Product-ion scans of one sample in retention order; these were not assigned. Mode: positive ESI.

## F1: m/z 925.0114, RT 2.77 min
789.9872: 47
922.0071: 999
923.0083: 301

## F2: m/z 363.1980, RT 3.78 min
199.1330: 27
245.1401: 21
346.1577: 24
363.1985: 999

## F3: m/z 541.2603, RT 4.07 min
481.2574: 200
482.2666: 76
483.2639: 45
539.2665: 999
541.2601: 227

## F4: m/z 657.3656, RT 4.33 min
657.3662: 999

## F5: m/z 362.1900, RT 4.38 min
170.9945: 143
233.0677: 261
251.0815: 143
319.1109: 250
359.6849: 135
360.1861: 169
362.1907: 999

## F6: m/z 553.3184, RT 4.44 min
553.3196: 999

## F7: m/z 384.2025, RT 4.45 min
133.0863: 63
144.0754: 36
174.0681: 40
177.1110: 67
218.1017: 38
233.0702: 58
277.0937: 54
281.0699: 48
381.6974: 65
382.1923: 65
384.2031: 999

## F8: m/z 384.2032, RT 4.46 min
111.0401: 71
133.0860: 81
281.0688: 118
381.6989: 62
382.1989: 162
384.2023: 999

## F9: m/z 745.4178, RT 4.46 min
177.1088: 20
745.4182: 999

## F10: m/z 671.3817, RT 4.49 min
671.3814: 999

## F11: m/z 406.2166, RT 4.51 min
133.0843: 84
144.0763: 73
177.1121: 49
207.0496: 35
215.1252: 39
233.0673: 74
240.1065: 40
403.7101: 120
404.2080: 37
406.2153: 999

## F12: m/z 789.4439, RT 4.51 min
789.4438: 999

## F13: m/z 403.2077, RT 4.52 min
133.0858: 399
144.0784: 118
161.0669: 122
174.0705: 118
177.1110: 450
189.0425: 197
196.0874: 127
233.0675: 509
240.1101: 310
251.0783: 129
277.0945: 305
284.1339: 127
381.1886: 225
403.2098: 999

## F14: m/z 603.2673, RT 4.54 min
209.0468: 50
227.0577: 500
228.0625: 59
245.0684: 635
246.0711: 66
263.0796: 341
264.0812: 52
281.0872: 29
397.1546: 21
415.1625: 999
416.1655: 270
417.1664: 46
419.1512: 26
433.1713: 35

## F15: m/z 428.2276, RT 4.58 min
111.0441: 31
133.0853: 50
144.0738: 55
177.1107: 81
189.0468: 39
207.0551: 43
218.0935: 36
425.2189: 77
425.7224: 45
428.2262: 999

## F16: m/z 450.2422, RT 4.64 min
133.0864: 65
144.0769: 60
166.0944: 82
177.1106: 62
233.0663: 47
277.1011: 41
447.2296: 111
447.7382: 93
450.2420: 999

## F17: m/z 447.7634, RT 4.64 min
133.0878: 643
144.0748: 512
166.0887: 410
177.1122: 999
221.1367: 592
233.0668: 694
240.1153: 447
284.1422: 476
425.2196: 531

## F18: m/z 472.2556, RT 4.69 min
133.0850: 112
144.0734: 61
188.0980: 39
221.1354: 44
435.2281: 40
469.2520: 137
469.7457: 79
470.2461: 38
472.2550: 999

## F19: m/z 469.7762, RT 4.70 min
133.0858: 547
144.0761: 288
166.0876: 281
177.1118: 999
196.0845: 460
251.0742: 339
447.2498: 271

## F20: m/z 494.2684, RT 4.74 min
133.0857: 116
144.0783: 38
166.0847: 37
177.1119: 77
240.1105: 59
321.1114: 36
400.1969: 37
491.2516: 37
491.7567: 63
494.2686: 999

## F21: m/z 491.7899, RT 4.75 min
133.0840: 999
144.0756: 557
166.0879: 413
177.1089: 639
196.0869: 300
221.1365: 290
233.0674: 347
277.1010: 280
400.1889: 336

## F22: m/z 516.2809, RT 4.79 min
133.0845: 75
144.0734: 113
177.1103: 51
218.1013: 33
513.2694: 47
513.7742: 95
516.2799: 999

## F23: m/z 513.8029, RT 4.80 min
133.0845: 633
144.0749: 999
177.1072: 612
188.1048: 400
218.0958: 397
265.1553: 360

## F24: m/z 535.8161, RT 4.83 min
133.0854: 999
144.0773: 973
166.0910: 498
177.1111: 818
178.1183: 320
221.1333: 565

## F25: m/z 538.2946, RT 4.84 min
133.0826: 84
144.0772: 115
177.1126: 80
535.2878: 107
535.7777: 61
536.2831: 63
538.2948: 999

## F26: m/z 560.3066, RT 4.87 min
133.0870: 84
144.0755: 107
166.0897: 88
177.1127: 87
557.8006: 80
558.2997: 77
560.3072: 999

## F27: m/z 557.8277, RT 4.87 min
102.0660: 440
133.0854: 999
144.0747: 837
146.0920: 637
166.0916: 630
177.1097: 572
233.0691: 343

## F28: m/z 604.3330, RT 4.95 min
133.0853: 59
144.0772: 89
166.0877: 58
602.3290: 75
604.3338: 999

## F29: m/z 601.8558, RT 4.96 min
133.0864: 715
144.0755: 999
166.0890: 480
177.1123: 596

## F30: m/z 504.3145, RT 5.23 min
97.1019: 38
125.0968: 26
133.0805: 33
215.1268: 999
216.1296: 160
504.3130: 108

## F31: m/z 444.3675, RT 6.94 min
95.0842: 76
99.0437: 128
105.0698: 50
109.1014: 78
121.1003: 78
123.1148: 53
133.0998: 107
147.1165: 55
245.2241: 53
263.2360: 114
307.2614: 999
308.2651: 165
325.2721: 124
444.3677: 338

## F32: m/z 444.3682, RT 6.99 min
99.0444: 123
105.0700: 38
109.1008: 62
133.1013: 45
147.1169: 54
163.1482: 35
245.2244: 159
263.2350: 132
307.2616: 999
308.2654: 198
323.2583: 54
325.2705: 203
326.2732: 48
444.3661: 493

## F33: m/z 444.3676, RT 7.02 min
99.0445: 158
109.1011: 103
121.1003: 59
133.1013: 75
149.1301: 59
161.1314: 61
245.2259: 126
263.2344: 116
264.2392: 59
307.2624: 999
308.2648: 212
323.2545: 113
325.2715: 100
444.3669: 543

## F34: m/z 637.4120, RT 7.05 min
635.4333: 42
637.4116: 999

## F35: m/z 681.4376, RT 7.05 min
679.4565: 52
681.4393: 999

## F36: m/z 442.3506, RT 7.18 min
95.0849: 64
99.0439: 66
121.1021: 71
141.1262: 97
155.1034: 48
169.1595: 77
183.1367: 60
251.2360: 61
261.2212: 75
307.2628: 94
323.2566: 999
324.2573: 229
325.2676: 131
442.3500: 265

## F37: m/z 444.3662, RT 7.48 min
99.0436: 103
133.1016: 107
135.1135: 65
149.1309: 63
161.1299: 59
165.1309: 75
183.1371: 272
184.1380: 81
199.1339: 262
263.2330: 59
325.2713: 999
326.2768: 174
327.2870: 90
444.3641: 656

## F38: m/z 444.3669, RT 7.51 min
95.0867: 41
99.0437: 120
109.1015: 73
151.1487: 51
163.1449: 59
183.1363: 300
199.1319: 218
200.1322: 38
213.1478: 38
263.2328: 84
307.2642: 54
325.2724: 999
326.2773: 211
444.3663: 441

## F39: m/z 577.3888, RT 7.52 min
577.3889: 999

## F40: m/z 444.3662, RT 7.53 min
99.0432: 189
183.1357: 261
199.1332: 154
245.2224: 119
307.2640: 181
325.2715: 999
326.2738: 214
327.2801: 93
444.3674: 436

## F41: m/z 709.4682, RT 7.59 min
709.4700: 999

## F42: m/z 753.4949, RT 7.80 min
753.4962: 999

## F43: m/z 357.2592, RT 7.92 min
239.2363: 29
255.2278: 49
282.2784: 25
296.2924: 999
297.2968: 306
298.2974: 33
357.2579: 380

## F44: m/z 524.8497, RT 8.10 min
133.0856: 522
144.0743: 287
177.1113: 479
184.0728: 999
504.3375: 251
522.3536: 284

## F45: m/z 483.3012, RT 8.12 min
102.0692: 69
104.1048: 70
133.0858: 95
177.1142: 75
184.0702: 48
480.7969: 55
483.3028: 999

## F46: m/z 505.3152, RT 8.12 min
133.0834: 169
144.0740: 150
177.1119: 94
239.1460: 68
246.0876: 103
407.3311: 62
424.1375: 63
429.3186: 999
442.1501: 60
444.1410: 60
460.1645: 62
461.1593: 52
503.3530: 398
505.3129: 879

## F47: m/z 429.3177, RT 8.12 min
79.5764: 69
427.3040: 120
429.3167: 999

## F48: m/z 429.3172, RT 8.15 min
177.1135: 48
426.3198: 55
427.3092: 84
429.3157: 999

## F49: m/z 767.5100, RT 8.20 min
765.4243: 69
767.5115: 999

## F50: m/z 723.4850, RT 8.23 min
721.4010: 20
723.4836: 999

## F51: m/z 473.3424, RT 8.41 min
472.7909: 15
473.3426: 999

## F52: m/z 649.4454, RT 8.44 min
133.0886: 34
144.0729: 38
649.4481: 999

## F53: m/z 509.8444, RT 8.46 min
133.0856: 232
177.1128: 112
327.2036: 83
507.3282: 999
508.3275: 388

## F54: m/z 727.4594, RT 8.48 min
133.0839: 15
727.4593: 999

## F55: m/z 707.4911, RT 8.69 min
705.4859: 10
707.4895: 999

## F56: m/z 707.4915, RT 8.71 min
705.4644: 13
707.4918: 999

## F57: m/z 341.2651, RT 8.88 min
106.0872: 136
207.0494: 27
233.0715: 34
283.2628: 111
326.2996: 26
341.2648: 999

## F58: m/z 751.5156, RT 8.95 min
751.5146: 999

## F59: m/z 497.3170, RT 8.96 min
144.0730: 139
177.1086: 64
333.1831: 53
377.2122: 74
497.3173: 999

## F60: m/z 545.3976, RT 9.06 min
283.2628: 88
284.2617: 59
543.3997: 50
545.4000: 999

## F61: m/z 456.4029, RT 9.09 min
274.1786: 80
283.2697: 89
337.3072: 999
338.3106: 312
453.7887: 72
456.4006: 217

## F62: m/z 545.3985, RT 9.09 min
311.2925: 60
487.3637: 55
545.3988: 999

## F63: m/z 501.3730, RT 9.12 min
500.3698: 68
501.3712: 999

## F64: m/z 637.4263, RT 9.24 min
243.1183: 38
634.4507: 73
635.4117: 88
637.4266: 999

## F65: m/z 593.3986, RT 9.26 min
591.3860: 198
593.4019: 999

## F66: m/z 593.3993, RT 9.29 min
127.0356: 68
171.0564: 46
188.0651: 64
199.0975: 62
215.0863: 72
259.1121: 69
591.3889: 145
593.3987: 999

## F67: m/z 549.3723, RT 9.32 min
112.0450: 55
142.0579: 60
155.0646: 48
200.0977: 56
243.1214: 75
546.4034: 46
547.3584: 52
549.3740: 999

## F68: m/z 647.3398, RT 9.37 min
527.3926: 34
528.3933: 22
647.3393: 999

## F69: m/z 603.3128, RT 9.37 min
283.2595: 28
483.3621: 86
484.3614: 30
523.3576: 50
601.3836: 25
603.3141: 999

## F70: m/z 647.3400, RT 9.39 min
527.3917: 81
647.3408: 999

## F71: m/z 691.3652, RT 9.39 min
571.4160: 46
691.3661: 999

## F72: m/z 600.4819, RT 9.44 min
97.1023: 25
215.1268: 812
216.1300: 105
311.2934: 999
312.2957: 236
313.2974: 49
598.3834: 24
600.4807: 282

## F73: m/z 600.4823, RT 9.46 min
125.0966: 21
213.1127: 22
215.1276: 768
216.1295: 108
217.1318: 25
311.2940: 999
312.2981: 259
313.3002: 45
600.4797: 321

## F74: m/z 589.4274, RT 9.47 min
201.1115: 63
589.4288: 999

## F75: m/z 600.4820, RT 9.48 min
125.0949: 36
215.1272: 799
216.1302: 171
311.2932: 999
312.2955: 231
313.3010: 33
600.4799: 224

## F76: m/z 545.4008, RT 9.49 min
545.3997: 999

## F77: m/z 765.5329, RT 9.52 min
765.5299: 999

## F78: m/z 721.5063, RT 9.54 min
283.2657: 66
721.5066: 999

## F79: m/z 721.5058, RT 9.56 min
721.5048: 999

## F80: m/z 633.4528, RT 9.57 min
633.4536: 999

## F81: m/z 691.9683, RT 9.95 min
133.0862: 999
144.0742: 476
177.1116: 730
333.1825: 302
377.2076: 386
421.2392: 300
441.3217: 316

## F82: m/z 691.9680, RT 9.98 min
117.0915: 467
144.0759: 487
166.0868: 524
177.1088: 999
221.1405: 771

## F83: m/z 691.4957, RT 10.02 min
133.0853: 16
691.4960: 999

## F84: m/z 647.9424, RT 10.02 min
131.0769: 427
133.0868: 872
144.0770: 713
155.0956: 370
166.0890: 545
177.1099: 999
377.2169: 571
645.4055: 563
646.4147: 325

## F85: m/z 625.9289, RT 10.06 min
133.0858: 325
144.0775: 119
155.1005: 125
166.0870: 152
177.1106: 233
188.1015: 111
221.1396: 77
265.1631: 109
283.2628: 999
284.2663: 182
333.1864: 88
569.3159: 70

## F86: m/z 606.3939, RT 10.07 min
133.0860: 89
144.0754: 52
166.0882: 36
177.1105: 61
188.0989: 52
221.1324: 30
283.2571: 35
377.2107: 41
378.2181: 28
419.2307: 33
463.2473: 26
603.4426: 999
604.4460: 764
606.3915: 847

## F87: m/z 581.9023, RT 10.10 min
133.0853: 598
144.0752: 250
166.0887: 173
177.1107: 447
188.1008: 136
210.1192: 107
221.1369: 120
283.2617: 999
284.2639: 119
309.1868: 81
331.1738: 83
333.1887: 165
377.2109: 121
421.2472: 102

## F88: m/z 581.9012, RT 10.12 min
124.0803: 198
133.0848: 965
144.0775: 659
177.1109: 984
188.1048: 250
232.1252: 325
283.2611: 999
284.2642: 367
289.1613: 225
311.2937: 365
333.1901: 247
377.2118: 181
471.3205: 220

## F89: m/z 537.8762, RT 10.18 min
102.0683: 328
117.0925: 261
133.0858: 999
144.0776: 390
155.0999: 379
166.0877: 593
175.0982: 228
177.1100: 800
188.0993: 429
283.2633: 470
333.1874: 520
377.2142: 408
525.2833: 383
529.3603: 265

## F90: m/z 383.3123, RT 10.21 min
214.2539: 70
324.3222: 41
368.3901: 124
383.3109: 999

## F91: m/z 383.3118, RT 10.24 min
214.2502: 66
338.3691: 27
350.3842: 25
368.3800: 63
383.3112: 999

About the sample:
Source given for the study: Homo sapiens
Mass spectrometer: maXis
This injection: health: no asthma; material: child mattress dust
Dataset: Mattress Dust
Keywords: asthma
